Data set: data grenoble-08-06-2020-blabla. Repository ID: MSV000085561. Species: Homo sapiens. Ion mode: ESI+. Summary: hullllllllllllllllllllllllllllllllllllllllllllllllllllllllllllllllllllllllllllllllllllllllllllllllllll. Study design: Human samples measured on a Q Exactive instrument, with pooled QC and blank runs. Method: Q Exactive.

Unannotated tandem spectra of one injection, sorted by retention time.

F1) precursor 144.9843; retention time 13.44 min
62.9308 (27), 71.0510 (1), 80.9415 (1), 99.0461 (6), 103.9572 (6), 121.9682 (100), 127.0413 (2), 144.9843 (23)

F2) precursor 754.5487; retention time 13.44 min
60.0825 (8), 71.0747 (4), 86.0983 (40), 98.9861 (3), 104.1090 (3), 125.0018 (25), 184.0761 (100), 754.5483 (60)

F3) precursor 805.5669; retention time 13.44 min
57.0716 (5), 60.0824 (5), 67.0559 (5), 71.0747 (6), 86.0983 (44), 125.0018 (16), 146.9839 (22), 184.0760 (58), 185.0796 (5), 805.5627 (100)

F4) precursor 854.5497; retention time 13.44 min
58.0668 (3), 60.0825 (8), 71.0747 (4), 86.0983 (38), 98.9861 (3), 104.1088 (3), 125.0018 (21), 184.0761 (100), 222.0919 (4), 854.5511 (50)

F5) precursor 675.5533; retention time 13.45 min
60.0825 (7), 71.0747 (2), 86.0983 (32), 98.9861 (2), 104.1089 (2), 125.0018 (20), 184.0761 (100), 675.5528 (51)

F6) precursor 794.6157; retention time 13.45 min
56.0511 (1), 60.0825 (8), 71.0747 (5), 86.0983 (40), 98.9861 (3), 104.1090 (3), 125.0018 (26), 184.0761 (100), 794.6147 (56)

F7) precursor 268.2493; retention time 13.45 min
59.0328 (39), 61.0121 (32), 73.0485 (28), 75.0279 (41), 77.0435 (63), 91.0592 (75), 93.0385 (68), 105.0750 (33), 245.2329 (100), 268.2494 (68)

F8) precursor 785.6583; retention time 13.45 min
60.0825 (10), 71.0747 (5), 86.0983 (43), 87.1015 (6), 98.9860 (4), 104.1090 (3), 125.0018 (27), 184.0761 (100), 185.0796 (14), 186.0805 (3)

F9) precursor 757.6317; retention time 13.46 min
56.0512 (1), 60.0825 (8), 71.0747 (4), 86.0983 (39), 87.1016 (4), 98.9861 (3), 104.1089 (3), 125.0018 (27), 184.0761 (100), 185.0796 (9)

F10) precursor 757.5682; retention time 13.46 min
60.0825 (10), 71.0747 (4), 86.0983 (42), 87.1015 (4), 98.9860 (4), 104.1089 (4), 125.0018 (28), 184.0761 (100), 185.0796 (11), 757.5576 (52)

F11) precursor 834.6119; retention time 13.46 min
60.0825 (8), 71.0747 (4), 86.0983 (39), 98.9861 (3), 104.1089 (2), 125.0019 (24), 184.0761 (100), 185.0794 (2), 236.2413 (1), 834.6099 (57)

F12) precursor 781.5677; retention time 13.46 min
60.0825 (10), 71.0747 (5), 86.0983 (43), 87.1015 (4), 98.9860 (4), 125.0019 (26), 146.9841 (4), 184.0761 (100), 185.0796 (12), 781.5654 (70)

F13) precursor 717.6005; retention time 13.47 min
60.0825 (8), 71.0747 (3), 81.0717 (1), 86.0983 (37), 98.9860 (3), 104.1089 (3), 125.0018 (23), 184.0761 (100), 576.5131 (2), 717.6040 (46)

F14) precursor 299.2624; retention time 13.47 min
57.0716 (90), 67.0560 (36), 69.0717 (31), 71.0873 (83), 81.0717 (59), 83.0874 (33), 95.0876 (31), 97.1030 (32), 141.1295 (38), 299.2622 (100)

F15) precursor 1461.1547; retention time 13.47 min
56.0511 (2), 60.0825 (9), 71.0747 (6), 86.0983 (41), 98.9861 (6), 104.1090 (4), 125.0019 (28), 184.0761 (100), 185.0797 (3), 1461.1559 (23)

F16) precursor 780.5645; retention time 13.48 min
60.0825 (9), 71.0748 (5), 86.0983 (42), 95.0875 (1), 98.9861 (3), 104.1091 (3), 125.0019 (26), 146.9840 (5), 184.0761 (100), 780.5640 (76)

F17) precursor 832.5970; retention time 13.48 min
60.0825 (9), 71.0747 (5), 86.0983 (47), 98.9860 (3), 104.1089 (3), 125.0018 (27), 146.9840 (3), 184.0761 (100), 832.5947 (64)

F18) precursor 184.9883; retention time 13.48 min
74.9393 (13), 114.9583 (67), 115.9661 (47), 116.9739 (100), 117.9817 (33), 132.9689 (57), 133.9766 (21), 139.9899 (26), 155.9850 (12), 161.9719 (31)

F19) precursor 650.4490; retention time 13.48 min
60.0825 (8), 71.0747 (3), 86.0983 (37), 98.9860 (3), 104.1090 (3), 125.0019 (22), 184.0761 (100), 650.4482 (71)

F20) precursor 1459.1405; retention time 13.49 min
56.0511 (2), 60.0825 (9), 71.0747 (7), 86.0983 (42), 98.9861 (6), 104.1090 (4), 125.0019 (28), 184.0762 (100), 185.0797 (3), 1459.1415 (21)

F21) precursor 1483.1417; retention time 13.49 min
56.0511 (2), 60.0825 (9), 71.0747 (7), 86.0983 (42), 98.9861 (6), 104.1089 (3), 125.0019 (28), 184.0761 (100), 185.0796 (2), 1483.1418 (23)

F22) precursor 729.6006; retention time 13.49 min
60.0825 (7), 71.0747 (3), 86.0983 (38), 98.9861 (3), 104.1090 (3), 125.0019 (25), 184.0761 (100), 729.6011 (62)

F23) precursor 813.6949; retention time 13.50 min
60.0825 (9), 71.0747 (4), 86.0983 (41), 87.1016 (3), 98.9861 (4), 104.1089 (3), 125.0019 (26), 184.0761 (100), 185.0797 (7), 186.0804 (3)

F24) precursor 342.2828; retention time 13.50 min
55.0559 (7), 57.0716 (6), 60.0825 (6), 82.0670 (11), 86.0983 (28), 125.0019 (18), 184.0761 (100), 262.2567 (49), 263.2600 (8), 342.2824 (8)

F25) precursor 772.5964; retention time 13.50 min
60.0825 (9), 71.0747 (4), 86.0983 (43), 98.9861 (3), 104.1090 (4), 125.0019 (27), 184.0762 (100), 185.0794 (1), 772.5964 (55)

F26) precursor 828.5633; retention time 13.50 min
57.0716 (5), 60.0825 (4), 67.0560 (4), 71.0747 (7), 86.0983 (43), 91.0560 (5), 125.0018 (14), 146.9839 (24), 184.0760 (53), 828.5613 (100)

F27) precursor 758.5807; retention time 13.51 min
60.0825 (8), 71.0748 (3), 86.0983 (35), 98.9860 (3), 104.1089 (2), 125.0019 (23), 184.0761 (100), 758.5798 (68)

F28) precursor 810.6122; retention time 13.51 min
56.0510 (1), 60.0825 (9), 71.0748 (4), 86.0983 (40), 98.9860 (4), 104.1089 (3), 125.0019 (24), 184.0761 (100), 185.0800 (2), 810.6112 (56)

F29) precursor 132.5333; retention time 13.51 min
86.0983 (100), 89.0039 (45), 96.9467 (11), 97.0115 (9), 98.0093 (54), 101.0133 (7), 112.0200 (15), 117.9611 (9)

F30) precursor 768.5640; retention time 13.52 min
57.0716 (4), 60.0825 (9), 71.0747 (4), 86.0983 (42), 95.0875 (2), 98.9861 (4), 104.1089 (4), 125.0019 (26), 184.0761 (100), 627.5432 (6)

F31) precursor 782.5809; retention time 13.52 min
60.0825 (8), 71.0747 (4), 86.0983 (36), 98.9860 (3), 104.1089 (3), 125.0019 (22), 184.0761 (100), 782.5801 (61)

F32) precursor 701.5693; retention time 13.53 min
60.0825 (8), 71.0747 (3), 86.0983 (36), 98.9861 (2), 104.1089 (3), 125.0019 (22), 184.0761 (100), 701.5688 (50)

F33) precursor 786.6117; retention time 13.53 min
60.0825 (9), 71.0747 (3), 86.0983 (40), 98.9862 (3), 104.1090 (3), 125.0019 (26), 184.0761 (100), 185.0796 (4), 186.0807 (2), 786.6093 (70)

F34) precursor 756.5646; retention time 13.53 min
60.0825 (8), 71.0747 (3), 86.0983 (39), 98.9860 (3), 104.1089 (3), 125.0019 (23), 184.0761 (100), 756.5637 (56)

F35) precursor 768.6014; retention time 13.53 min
57.0716 (3), 60.0825 (10), 71.0748 (4), 86.0983 (40), 98.9861 (3), 104.1089 (4), 125.0019 (26), 184.0761 (100), 627.5434 (6), 768.5981 (62)

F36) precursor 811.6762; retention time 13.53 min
60.0825 (9), 71.0747 (4), 86.0983 (43), 87.1016 (4), 98.9861 (4), 104.1089 (3), 125.0018 (30), 126.0053 (1), 184.0761 (100), 185.0796 (9)

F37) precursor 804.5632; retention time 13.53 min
57.0715 (4), 60.0825 (4), 67.0560 (4), 71.0747 (6), 86.0983 (37), 91.0560 (4), 125.0018 (12), 146.9839 (22), 184.0760 (42), 804.5623 (100)

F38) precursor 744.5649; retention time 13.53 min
60.0825 (9), 71.0747 (4), 81.0717 (3), 86.0983 (38), 98.9861 (3), 104.1089 (4), 125.0019 (23), 184.0761 (100), 603.5422 (6), 744.5660 (58)

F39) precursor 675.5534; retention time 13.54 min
60.0825 (7), 71.0747 (3), 86.0983 (32), 98.9861 (2), 104.1090 (3), 125.0019 (21), 184.0761 (100), 675.5530 (50)

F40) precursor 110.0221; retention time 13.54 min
72.9390 (2), 78.0005 (9), 87.0059 (100), 90.9496 (1), 96.0112 (16), 98.0154 (2), 99.0151 (2), 110.0222 (4)

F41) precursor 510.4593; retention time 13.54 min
57.0353 (3), 57.0715 (3), 60.0825 (13), 85.0303 (100), 95.0875 (2), 97.1031 (2), 104.1090 (4), 144.1040 (3), 184.0758 (2), 510.4594 (92)

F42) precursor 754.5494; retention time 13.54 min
60.0825 (9), 71.0747 (4), 86.0983 (41), 98.9861 (3), 104.1090 (3), 125.0018 (25), 184.0761 (100), 754.5481 (61)

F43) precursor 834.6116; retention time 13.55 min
60.0825 (9), 71.0747 (5), 86.0983 (43), 98.9860 (4), 104.1089 (3), 125.0018 (28), 184.0761 (100), 236.2404 (3), 264.2721 (2), 834.6099 (62)

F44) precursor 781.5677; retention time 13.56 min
60.0825 (9), 71.0747 (6), 86.0983 (49), 87.1016 (6), 104.1091 (3), 125.0018 (28), 146.9839 (5), 184.0761 (100), 185.0797 (11), 781.5657 (75)

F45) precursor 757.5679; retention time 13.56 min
60.0825 (9), 71.0747 (4), 86.0983 (38), 87.1016 (3), 98.9860 (3), 104.1090 (3), 125.0018 (25), 184.0761 (100), 185.0797 (10), 757.5575 (49)

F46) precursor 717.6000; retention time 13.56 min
60.0825 (7), 71.0748 (3), 81.0715 (1), 86.0983 (36), 98.9862 (3), 104.1090 (3), 125.0019 (22), 184.0761 (100), 576.5150 (2), 717.6028 (48)

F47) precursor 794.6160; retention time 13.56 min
60.0825 (8), 71.0747 (4), 86.0983 (38), 98.9861 (3), 104.1089 (3), 125.0018 (23), 184.0761 (100), 185.0796 (1), 794.6146 (58)

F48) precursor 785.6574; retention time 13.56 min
60.0825 (9), 71.0747 (4), 86.0983 (38), 87.1016 (5), 98.9861 (3), 104.1089 (3), 125.0018 (26), 184.0761 (100), 185.0796 (14), 186.0805 (4)

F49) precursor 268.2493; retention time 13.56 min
59.0328 (35), 61.0121 (32), 73.0486 (31), 75.0278 (37), 77.0435 (65), 91.0592 (89), 93.0385 (71), 105.0749 (28), 245.2331 (100), 268.2493 (67)

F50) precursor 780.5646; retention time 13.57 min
60.0825 (10), 71.0747 (6), 81.0719 (2), 86.0983 (47), 98.9860 (4), 104.1089 (3), 125.0019 (28), 146.9839 (5), 184.0761 (100), 780.5641 (84)

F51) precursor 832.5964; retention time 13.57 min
60.0825 (9), 71.0747 (5), 86.0983 (42), 98.9861 (3), 104.1089 (2), 125.0018 (24), 146.9839 (3), 184.0760 (100), 832.5948 (66)

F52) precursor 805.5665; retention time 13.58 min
57.0716 (4), 60.0825 (6), 71.0747 (7), 86.0983 (46), 87.1017 (4), 125.0019 (19), 146.9838 (23), 184.0760 (61), 185.0797 (5), 805.5627 (100)

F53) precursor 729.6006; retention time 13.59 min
60.0825 (8), 71.0747 (3), 86.0983 (37), 98.9861 (3), 104.1089 (3), 125.0018 (25), 184.0760 (100), 729.6013 (54)

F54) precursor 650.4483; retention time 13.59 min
60.0824 (7), 71.0747 (4), 86.0983 (35), 98.9860 (3), 104.1087 (2), 125.0018 (22), 184.0760 (100), 650.4478 (70)

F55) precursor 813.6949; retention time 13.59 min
60.0825 (9), 71.0747 (4), 86.0983 (41), 87.1015 (3), 98.9860 (4), 104.1088 (4), 125.0018 (25), 184.0760 (100), 185.0796 (8), 186.0804 (4)

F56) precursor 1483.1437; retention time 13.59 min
56.0511 (2), 60.0825 (9), 71.0747 (7), 86.0983 (42), 98.9861 (6), 104.1089 (4), 125.0018 (28), 184.0760 (100), 185.0793 (1), 1483.1418 (19)

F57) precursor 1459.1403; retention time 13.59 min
56.0511 (2), 60.0825 (9), 71.0747 (6), 86.0983 (40), 98.9861 (6), 104.1089 (3), 125.0018 (26), 184.0761 (100), 185.0796 (2), 1459.1405 (22)

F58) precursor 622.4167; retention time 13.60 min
60.0825 (8), 71.0747 (3), 86.0983 (41), 98.9861 (2), 104.1089 (2), 125.0018 (25), 184.0761 (100), 622.4163 (77)

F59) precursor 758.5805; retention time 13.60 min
60.0825 (8), 71.0747 (4), 86.0983 (38), 98.9861 (3), 104.1090 (2), 125.0019 (24), 184.0761 (100), 758.5797 (69)

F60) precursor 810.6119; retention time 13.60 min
56.0512 (1), 60.0825 (9), 71.0747 (4), 86.0983 (42), 98.9861 (4), 104.1089 (3), 125.0018 (27), 184.0761 (100), 185.0795 (2), 810.6108 (62)
